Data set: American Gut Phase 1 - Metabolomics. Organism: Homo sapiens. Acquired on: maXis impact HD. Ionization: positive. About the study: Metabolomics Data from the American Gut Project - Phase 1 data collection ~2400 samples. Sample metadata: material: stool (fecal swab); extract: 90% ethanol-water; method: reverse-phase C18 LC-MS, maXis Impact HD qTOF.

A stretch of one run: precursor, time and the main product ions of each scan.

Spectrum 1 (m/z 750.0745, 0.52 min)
very strong [> 50 %] | 129.0491
strong [20–50 %] | 622.0292
medium [5–20 %] | 747.9351 747.0489 712.9589 705.9902 657.9617 656.4423 644.0178 643.9233 623.0385 621.8967 616.8356 551.0471 518.0211 490.9232 456.0513 454.8763 431.0573 393.0694 328.8894 300.8705 273.9596 130.0549

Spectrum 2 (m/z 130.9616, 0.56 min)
very strong [> 50 %] | 86.0948
medium [5–20 %] | 84.9591
weak [≤ 5 %] | 84.0779

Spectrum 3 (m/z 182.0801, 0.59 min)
very strong [> 50 %] | 182.0791 165.0524 136.0723
strong [20–50 %] | 159.9677 141.9560 123.0419
medium [5–20 %] | 166.0574 147.0424 145.9328 137.0720 131.9669 119.0480 115.9807 113.9610 97.9662 95.0471 91.0490
weak [≤ 5 %] | 163.9389 162.9859 116.9333 88.9303

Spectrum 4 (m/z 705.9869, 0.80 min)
very strong [> 50 %] | 644.0140
strong [20–50 %] | 705.9808 645.0132
medium [5–20 %] | 602.0079
weak [≤ 5 %] | 703.9739 629.7560 622.0323 605.7122 600.3477 582.0180 561.9935 520.0056 495.0248 485.0273 436.9239 393.9591 353.9643 305.2014 294.8597 206.8873

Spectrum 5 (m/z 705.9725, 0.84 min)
very strong [> 50 %] | 644.0118
strong [20–50 %] | 705.9798
medium [5–20 %] | 697.9830 661.8247 646.0156 645.0131 621.4832 602.0215 601.9727 562.0071 524.7892 521.9277 504.8715 495.9422 492.3437 455.9669 452.7178 391.9654 371.9704 370.9486 330.9449 287.9486 282.8231 254.9205 248.9843 236.9800 209.0446 167.9384

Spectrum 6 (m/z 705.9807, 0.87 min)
very strong [> 50 %] | 705.9813 644.0110
medium [5–20 %] | 704.4041 649.2090 645.0438 622.0307 603.7175 603.0325 602.0248 570.9938 516.9457 446.9901 423.0353 384.7271 329.9596 290.9207 240.8940
weak [≤ 5 %] | 631.9186 601.9330 566.6883 435.9650 357.0574 246.9196 204.8954

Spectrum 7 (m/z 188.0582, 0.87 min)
very strong [> 50 %] | 181.9595 163.9395 159.9619 91.9557
strong [20–50 %] | 181.9451 177.0180 168.9350 143.9946 119.9694 99.0438

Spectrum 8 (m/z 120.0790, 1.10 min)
very strong [> 50 %] | 120.0777
medium [5–20 %] | 105.0393 103.0567 96.9925 96.9701
weak [≤ 5 %] | 113.9641

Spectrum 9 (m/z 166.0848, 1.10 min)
very strong [> 50 %] | 120.0782
strong [20–50 %] | 166.0856
medium [5–20 %] | 84.9565
weak [≤ 5 %] | 147.9330 125.9835 107.0414 103.0503

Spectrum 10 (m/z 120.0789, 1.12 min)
very strong [> 50 %] | 120.0788
medium [5–20 %] | 103.0504 96.9948 93.0682 74.9509

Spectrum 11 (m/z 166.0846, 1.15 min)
very strong [> 50 %] | 120.0792
strong [20–50 %] | 166.0848
medium [5–20 %] | 149.0602 84.9580
weak [≤ 5 %] | 131.0505 103.0510

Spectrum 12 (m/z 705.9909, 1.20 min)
very strong [> 50 %] | 644.0051
medium [5–20 %] | 685.9707 645.0180 518.7863 466.7918 457.9812 422.2432 290.9232 180.0234 84.9581
weak [≤ 5 %] | 622.0282 583.2152 544.9650 517.9926 456.0485 455.9249 447.7328 353.9474 327.9358

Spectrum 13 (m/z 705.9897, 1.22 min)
very strong [> 50 %] | 644.0098
strong [20–50 %] | 602.0192
medium [5–20 %] | 689.3257 684.8080 677.9716 664.7903 659.8708 659.1465 645.0449 644.9915 601.9625 600.9298 589.8582 518.0071 497.9890 475.9814 459.6584 424.9013 424.7148 413.9688 380.7720 350.9507 322.2057 311.9525 298.3093 253.9671 252.9310
weak [≤ 5 %] | 84.0748

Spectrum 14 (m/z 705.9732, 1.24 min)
very strong [> 50 %] | 705.9721 644.0118
strong [20–50 %] | 645.0150
medium [5–20 %] | 645.1624 644.2474 643.9486 637.9783 602.0173 598.4785 578.4812 545.8096 518.0007 458.9444 436.0187 390.9037 360.4215 342.8491 313.9536 245.9335 166.9424 83.0592
weak [≤ 5 %] | 703.9696 558.8557 455.9879 312.9800 254.9234 235.0004 84.9075

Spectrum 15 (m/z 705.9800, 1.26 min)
very strong [> 50 %] | 705.9841 644.0042
strong [20–50 %] | 645.0112
medium [5–20 %] | 702.4562 665.9751 659.9194 644.9034 635.8875 602.0220 572.7550 505.7448 478.8190 469.1781 436.7780 332.9328 310.9985 252.9268 244.9267 170.9646 84.9566 80.9444
weak [≤ 5 %] | 663.1834 509.9465 373.9259 336.9537

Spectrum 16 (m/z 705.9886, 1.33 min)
very strong [> 50 %] | 644.0090
strong [20–50 %] | 705.9882
medium [5–20 %] | 647.0148 645.0020 603.0253 602.0266 451.9209 316.6808 86.0934
weak [≤ 5 %] | 666.9708 661.7078 661.3110 645.9872 634.6391 626.3670 580.3746 541.0101 539.9948 517.9026 511.9409 440.7989 395.9670 374.8016 352.8683 345.8919 192.9473 135.1164 88.1094

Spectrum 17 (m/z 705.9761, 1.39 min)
very strong [> 50 %] | 644.0123
strong [20–50 %] | 705.9828 645.0242 602.0208
medium [5–20 %] | 638.0024 630.2154 582.0277 517.9955 331.9624 287.0182 266.9384
weak [≤ 5 %] | 663.9640 603.0316 533.9512 488.9838 478.2697 435.9725 370.8707

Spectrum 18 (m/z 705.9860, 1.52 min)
very strong [> 50 %] | 644.0095
strong [20–50 %] | 705.9764
medium [5–20 %] | 667.9008 644.9822 617.9601 613.8511 602.0352 582.0071 538.0118 517.9957 513.6890 468.0194 455.9770 439.8936 408.8889 364.0861 356.8489 311.9455 274.9227 205.9576 185.0277 165.9411 144.9126
weak [≤ 5 %] | 677.9955 647.0081 613.0508 540.9153

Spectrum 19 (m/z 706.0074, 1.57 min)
very strong [> 50 %] | 644.0107
medium [5–20 %] | 645.0354 619.9926 602.0208 598.9527 560.3560 539.9350 477.4211 305.0779 269.9732 267.9415 259.9395 167.9276
weak [≤ 5 %] | 685.9681 617.9009 560.8712 548.8635 455.9748 439.2064 392.8438 378.9511 163.0056

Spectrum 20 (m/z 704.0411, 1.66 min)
very strong [> 50 %] | 644.0076
strong [20–50 %] | 645.0143
medium [5–20 %] | 686.9633 664.2150 649.4172 636.9538 617.7483 602.0260 601.9813 566.8334 518.0057 424.8780 414.9685 411.0171 406.0279 331.0043 297.8509 271.9683 213.9948 84.9090 80.9479

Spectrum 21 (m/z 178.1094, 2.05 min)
very strong [> 50 %] | 119.0446
strong [20–50 %] | 158.0413 150.0101 91.0536
medium [5–20 %] | 167.0191 160.0718 154.0387 149.0077 135.0658 132.0040 114.9710

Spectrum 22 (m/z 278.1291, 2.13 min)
very strong [> 50 %] | 259.1115
strong [20–50 %] | 260.1209
medium [5–20 %] | 278.1330 258.0678 252.0943 243.0390 240.0089 233.1413 228.9082 215.9832 213.9212 211.0147 209.9422 191.0693 159.0033 147.0403 110.9742 107.0853

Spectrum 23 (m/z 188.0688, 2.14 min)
very strong [> 50 %] | 188.0657
strong [20–50 %] | 146.0602 143.0725
medium [5–20 %] | 181.9429 171.1751 171.0614 165.9814 160.0780 159.9687 156.0625 155.0572 147.0627 145.9270 144.0781 142.0596 142.0333 134.0125 131.9618 130.9352 123.0438 118.9431 118.0630 114.9662 89.9378 86.0950

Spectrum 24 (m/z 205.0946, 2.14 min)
very strong [> 50 %] | 188.0685
strong [20–50 %] | 146.0563
medium [5–20 %] | 189.0691 160.0916 159.0876 143.0766 132.0780 118.0613
weak [≤ 5 %] | 188.0195 155.0577 153.0229 147.0596 119.0668 117.0562 86.0591

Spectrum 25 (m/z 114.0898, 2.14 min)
very strong [> 50 %] | 114.0891
medium [5–20 %] | 108.9541 90.9461 79.0531
weak [≤ 5 %] | 103.9581 100.9418

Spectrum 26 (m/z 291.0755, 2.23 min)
very strong [> 50 %] | 289.0870
medium [5–20 %] | 281.9100 245.1022 239.1069 232.0895 221.0618 159.0292 148.0906
weak [≤ 5 %] | 269.1360 240.0682 231.0884 231.0457 225.0605 206.0213 203.0588 195.0481 177.0463 163.0222 157.0112 137.9620 97.0602 90.9771 89.0583

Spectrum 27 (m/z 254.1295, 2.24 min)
very strong [> 50 %] | 239.1473 207.1194 133.0837 103.0364 89.0579
strong [20–50 %] | 147.0633 131.0683 121.0836 87.0431
medium [5–20 %] | 235.1137 177.1111 151.0954 119.0661 107.0654 104.0406
weak [≤ 5 %] | 236.1156 208.1227 191.0905 163.0897 134.0839 103.0756

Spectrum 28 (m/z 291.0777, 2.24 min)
very strong [> 50 %] | 289.0880
medium [5–20 %] | 231.0832

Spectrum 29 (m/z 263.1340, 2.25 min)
very strong [> 50 %] | 261.1284
strong [20–50 %] | 263.1337
weak [≤ 5 %] | 132.0993 121.0614 85.0637 81.0569

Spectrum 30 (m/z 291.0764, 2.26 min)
very strong [> 50 %] | 289.0874
medium [5–20 %] | 291.0786 231.0844

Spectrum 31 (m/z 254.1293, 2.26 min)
very strong [> 50 %] | 207.1203 133.0833 103.0376 89.0580
strong [20–50 %] | 239.1476 131.0679 121.0845 87.0427
medium [5–20 %] | 254.1284 235.1140 208.1243 195.1200 177.1123 163.0947 151.0943 147.0626 134.0866 119.0716 90.0619
weak [≤ 5 %] | 250.9254 165.0776 77.0557

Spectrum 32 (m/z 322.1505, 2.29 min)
very strong [> 50 %] | 303.1408
strong [20–50 %] | 322.1523
medium [5–20 %] | 305.1570 304.1491 277.0948 219.0751
weak [≤ 5 %] | 309.1862 293.0938 286.9585 253.8814 251.1260 207.0519 198.8524 173.9896 99.9867 87.0414

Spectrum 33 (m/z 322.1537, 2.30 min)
very strong [> 50 %] | 303.1393
strong [20–50 %] | 322.1543
medium [5–20 %] | 304.1409 182.0804
weak [≤ 5 %] | 320.1306 300.1781 269.1071 265.1396 222.9379 162.0737 137.0434 115.0260

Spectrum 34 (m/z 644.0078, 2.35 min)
very strong [> 50 %] | 644.0136
medium [5–20 %] | 641.5037 641.0107 622.0649 603.0143 602.0286 597.5259 577.5650 545.9336 536.4207 501.1046 497.4949 412.4514 320.9757 248.9198 129.1438
weak [≤ 5 %] | 626.7604 622.0292 546.5126 535.0398 496.9977 448.4314 378.0378 354.9622 353.9677 305.1533 229.9846 208.9634

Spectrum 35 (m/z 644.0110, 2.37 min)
very strong [> 50 %] | 644.0146
strong [20–50 %] | 641.0018 602.0170
medium [5–20 %] | 641.5036 640.3679 637.9761 622.7782 617.9633 612.8553 573.8469 567.0466 557.2064 547.1956 543.3047 512.1117 497.9821 478.0136 457.1567 447.3951 404.9962 395.9617 392.9521 379.0501 336.1495 334.9085 326.0357 228.9727 228.9113

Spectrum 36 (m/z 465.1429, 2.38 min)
very strong [> 50 %] | 465.1379
medium [5–20 %] | 463.1378 462.2220 449.1870 412.9630 408.2496 403.0094 401.8424 382.0191 366.3723 305.0393 287.1410 276.1999 272.8768 249.0221 225.0057 219.0664 212.9333 195.0607
weak [≤ 5 %] | 248.9396

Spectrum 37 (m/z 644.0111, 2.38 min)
very strong [> 50 %] | 644.0064
medium [5–20 %] | 641.9628 640.9990 603.0551 602.0281 601.9540 594.8909 583.2143 582.0102 545.0365 541.1776 527.1066 403.0984 397.0306 393.0170 357.2377 335.0989 334.0014 333.1557 316.0271 305.0778 292.9177 291.1883 270.9218 253.0797 240.9023 224.0984 184.9852

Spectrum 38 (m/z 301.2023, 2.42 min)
very strong [> 50 %] | 283.1730
strong [20–50 %] | 133.0832 89.0574
medium [5–20 %] | 284.1784 177.1104
weak [≤ 5 %] | 285.1803 239.1436

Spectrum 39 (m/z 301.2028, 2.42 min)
very strong [> 50 %] | 283.1732
strong [20–50 %] | 133.0843 89.0578
medium [5–20 %] | 284.1779 177.1107

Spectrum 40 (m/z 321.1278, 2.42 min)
very strong [> 50 %] | 319.1343
medium [5–20 %] | 261.1284
weak [≤ 5 %] | 262.1320

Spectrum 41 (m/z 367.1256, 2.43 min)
very strong [> 50 %] | 321.1193
medium [5–20 %] | 364.6577 357.7466 339.2123 322.1264 295.1170 278.1038 277.0898 265.0630 251.0788 233.0677 219.0353 207.0342 194.0875 189.0452 168.0413 163.0282 147.0209 144.9953
weak [≤ 5 %] | 365.1871 342.3410 318.9907 279.0703 270.1942 244.8685 161.0620 142.9383 111.0979

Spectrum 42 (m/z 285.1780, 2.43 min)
very strong [> 50 %] | 133.0833 89.0582
strong [20–50 %] | 283.1741 134.0884
medium [5–20 %] | 285.1785 239.1519 195.1200 178.1136 177.1063 90.0621 87.0445
weak [≤ 5 %] | 282.0291 280.9413 247.8705 241.0013 178.9918 135.0902 132.9621 98.0910

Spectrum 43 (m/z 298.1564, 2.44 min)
very strong [> 50 %] | 283.1731 133.0841 103.0369 89.0584
strong [20–50 %] | 251.1458 177.1091 175.0952 87.0424
medium [5–20 %] | 298.1595 279.1435 239.1494 195.1212 191.0896 163.0927 147.0639 134.0867 131.0694
weak [≤ 5 %] | 253.1251 235.1149 221.1355 207.1264 165.1091 119.0640 77.0588

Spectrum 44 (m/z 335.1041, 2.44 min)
very strong [> 50 %] | 333.1150
strong [20–50 %] | 335.1052
medium [5–20 %] | 275.1071
weak [≤ 5 %] | 277.0962 251.0809

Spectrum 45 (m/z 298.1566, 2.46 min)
very strong [> 50 %] | 283.1720 133.0841 103.0369 89.0574
strong [20–50 %] | 251.1462 177.1088 131.0667 87.0425
medium [5–20 %] | 298.1541 279.1397 269.1614 239.1520 195.1199 191.0905 175.0927 165.1107 163.0967 147.0626 134.0876 104.0419 103.0742
weak [≤ 5 %] | 176.0970 164.0979 148.0659 121.0844 121.0492 107.0678 90.0600

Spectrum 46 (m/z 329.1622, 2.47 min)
very strong [> 50 %] | 311.1325 265.1259 103.0372
strong [20–50 %] | 191.0892
medium [5–20 %] | 266.1290 235.1185 209.1004 163.0913 147.0648 119.0667 103.0734 87.0430
weak [≤ 5 %] | 312.1331 267.1246 207.1202 89.0596

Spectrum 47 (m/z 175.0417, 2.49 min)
very strong [> 50 %] | 175.0420
strong [20–50 %] | 155.0455 146.0385
medium [5–20 %] | 156.0542 143.0337 142.0350 133.0317
weak [≤ 5 %] | 145.0162

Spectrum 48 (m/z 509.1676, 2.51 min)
very strong [> 50 %] | 509.1623
medium [5–20 %] | 507.1469 494.2166 475.0514 465.0662 463.0852 460.7723 445.1309 439.1418 430.0846 429.1939 413.2449 405.8188 396.1628 391.1928 373.0052 367.1186 351.0974 331.0309 330.9782 266.9221 259.0542 197.9443 195.0531 189.1150 172.9130 151.0751 89.0559

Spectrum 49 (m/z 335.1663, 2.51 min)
very strong [> 50 %] | 333.1132
strong [20–50 %] | 335.1673 303.1395
medium [5–20 %] | 333.0499 291.1127 276.9258 276.1168 275.1089 264.9955 231.0856 228.1980 227.1790 226.1270
weak [≤ 5 %] | 251.1647 248.0329 202.0004

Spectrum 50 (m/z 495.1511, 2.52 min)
very strong [> 50 %] | 495.1480
medium [5–20 %] | 479.1591 454.2073 427.0662 409.4797 407.9086 403.0087 389.2479 376.2004 375.1948 342.9844 341.2337 321.0264 315.1569 291.0516 287.1495 280.9836 279.0909 265.1154 237.1272 204.9774 195.0600 181.1030 177.0889 159.1103 139.1127 133.0782 87.0421

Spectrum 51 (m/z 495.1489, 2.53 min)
very strong [> 50 %] | 495.1481
medium [5–20 %] | 493.3630 493.2983 471.1974 454.9501 454.8786 451.1406 451.1066 411.0873 397.1781 391.2072 385.1151 375.1917 369.0811 357.9868 337.2053 290.9003 279.9962 259.0903 257.1180 241.1004 228.0764 227.1193 196.0568 162.9200 161.0990 158.9950 83.0861
